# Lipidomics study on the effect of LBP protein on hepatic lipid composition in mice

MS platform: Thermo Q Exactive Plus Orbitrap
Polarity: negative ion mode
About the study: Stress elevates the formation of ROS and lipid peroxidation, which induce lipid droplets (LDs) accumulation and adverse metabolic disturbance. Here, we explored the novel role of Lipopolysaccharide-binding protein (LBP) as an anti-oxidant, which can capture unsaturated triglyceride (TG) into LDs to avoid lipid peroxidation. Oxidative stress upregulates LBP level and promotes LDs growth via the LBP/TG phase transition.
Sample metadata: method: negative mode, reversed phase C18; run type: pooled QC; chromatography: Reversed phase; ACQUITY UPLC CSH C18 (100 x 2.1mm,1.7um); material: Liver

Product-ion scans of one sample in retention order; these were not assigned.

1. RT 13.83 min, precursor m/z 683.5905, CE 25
TOP [> 60 %]: 185.8159, 201.8742, 455.3656, 635.0941.

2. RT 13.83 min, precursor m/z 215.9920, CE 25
TOP [> 60 %]: 215.9920. LOW [≤ 5 %]: 144.0073.

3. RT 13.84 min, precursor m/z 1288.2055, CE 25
TOP [> 60 %]: 620.5956. HIGH [25–60 %]: 254.9144, 300.1950, 313.0018, 673.0138, 841.8093, 1034.9923.

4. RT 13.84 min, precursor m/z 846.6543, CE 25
TOP [> 60 %]: 846.6505. HIGH [25–60 %]: 786.6505. MID [5–25 %]: 393.6991, 789.6089, 810.6737.

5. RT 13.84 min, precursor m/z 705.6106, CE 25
TOP [> 60 %]: 84.0074. HIGH [25–60 %]: 620.5966. MID [5–25 %]: 83.0234, 132.9962, 225.0205, 226.0532.

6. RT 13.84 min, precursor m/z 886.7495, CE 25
TOP [> 60 %]: 265.1460. LOW [≤ 5 %]: 96.9586, 265.1127, 285.3294, 307.3124, 715.1907, 717.2255, 771.5819.

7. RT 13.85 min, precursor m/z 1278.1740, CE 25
TOP [> 60 %]: 164.1270, 183.0569, 296.7342, 355.3104, 463.4608, 828.2031.

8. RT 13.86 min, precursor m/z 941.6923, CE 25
TOP [> 60 %]: 112.9838. MID [5–25 %]: 126.9031, 128.9577, 305.2464, 813.6796. LOW [≤ 5 %]: 84.0257, 110.9298, 153.8759, 168.0405, 396.6859, 709.6252.

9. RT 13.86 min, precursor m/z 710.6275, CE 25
TOP [> 60 %]: 89.0227. MID [5–25 %]: 87.0072, 664.6224.

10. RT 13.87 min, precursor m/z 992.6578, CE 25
TOP [> 60 %]: 112.9839. MID [5–25 %]: 180.9711.

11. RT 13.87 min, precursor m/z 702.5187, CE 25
TOP [> 60 %]: 80.9151. MID [5–25 %]: 78.9171. LOW [≤ 5 %]: 702.5156.

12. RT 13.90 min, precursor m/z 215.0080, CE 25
TOP [> 60 %]: 215.0079. LOW [≤ 5 %]: 214.9588, 215.0560.

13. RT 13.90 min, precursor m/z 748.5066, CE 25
TOP [> 60 %]: 126.9032.

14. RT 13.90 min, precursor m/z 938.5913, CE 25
TOP [> 60 %]: 126.9032.

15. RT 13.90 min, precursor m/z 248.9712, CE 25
TOP [> 60 %]: 112.9838, 248.9714. MID [5–25 %]: 180.9107.

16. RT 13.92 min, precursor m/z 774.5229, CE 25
TOP [> 60 %]: 126.9031.

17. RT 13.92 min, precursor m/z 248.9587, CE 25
TOP [> 60 %]: 112.9838. MID [5–25 %]: 180.9105.

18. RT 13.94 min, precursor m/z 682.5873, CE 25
TOP [> 60 %]: 88.3750, 109.1645, 383.3536.

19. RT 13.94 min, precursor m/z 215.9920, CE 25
TOP [> 60 %]: 215.9915. LOW [≤ 5 %]: 144.0072.

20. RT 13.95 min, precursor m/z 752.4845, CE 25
TOP [> 60 %]: 126.9032.

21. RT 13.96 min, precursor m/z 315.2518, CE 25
TOP [> 60 %]: 315.2519. MID [5–25 %]: 112.9839. LOW [≤ 5 %]: 91.0848, 142.0632, 178.8970, 178.9551, 246.9429, 260.8089, 287.2215.

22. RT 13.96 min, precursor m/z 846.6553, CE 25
TOP [> 60 %]: 301.5188, 301.5561, 786.6528, 846.6580. HIGH [25–60 %]: 92.3251, 105.6168, 126.2173, 156.5359, 290.6291, 426.9973.

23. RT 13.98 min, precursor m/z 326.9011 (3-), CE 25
TOP [> 60 %]: 146.9367, 190.9262. MID [5–25 %]: 102.9471, 228.6777, 301.5454. LOW [≤ 5 %]: 76.8398, 146.8996, 198.0016, 288.9242, 306.2935, 497.2912, 571.5010, 651.5039, 847.0059.

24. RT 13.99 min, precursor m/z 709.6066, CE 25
TOP [> 60 %]: 136.9680, 144.9066, 217.0017, 284.9303, 530.0898.

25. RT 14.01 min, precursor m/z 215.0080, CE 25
TOP [> 60 %]: 215.0079. LOW [≤ 5 %]: 214.9587.

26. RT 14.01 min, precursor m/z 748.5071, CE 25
TOP [> 60 %]: 126.9032.

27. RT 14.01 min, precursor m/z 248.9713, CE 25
TOP [> 60 %]: 112.9838, 248.9713. LOW [≤ 5 %]: 180.9106.

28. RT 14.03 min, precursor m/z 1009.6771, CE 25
TOP [> 60 %]: 112.9839. MID [5–25 %]: 75.9336, 78.9915, 180.9709, 279.2323, 281.2449, 319.3954, 368.7675, 443.7016, 813.6858, 842.3002.

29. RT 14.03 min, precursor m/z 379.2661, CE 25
TOP [> 60 %]: 174.9542. MID [5–25 %]: 242.9420. LOW [≤ 5 %]: 146.9593.

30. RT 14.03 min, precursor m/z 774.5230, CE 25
TOP [> 60 %]: 126.9032. LOW [≤ 5 %]: 301.5306.
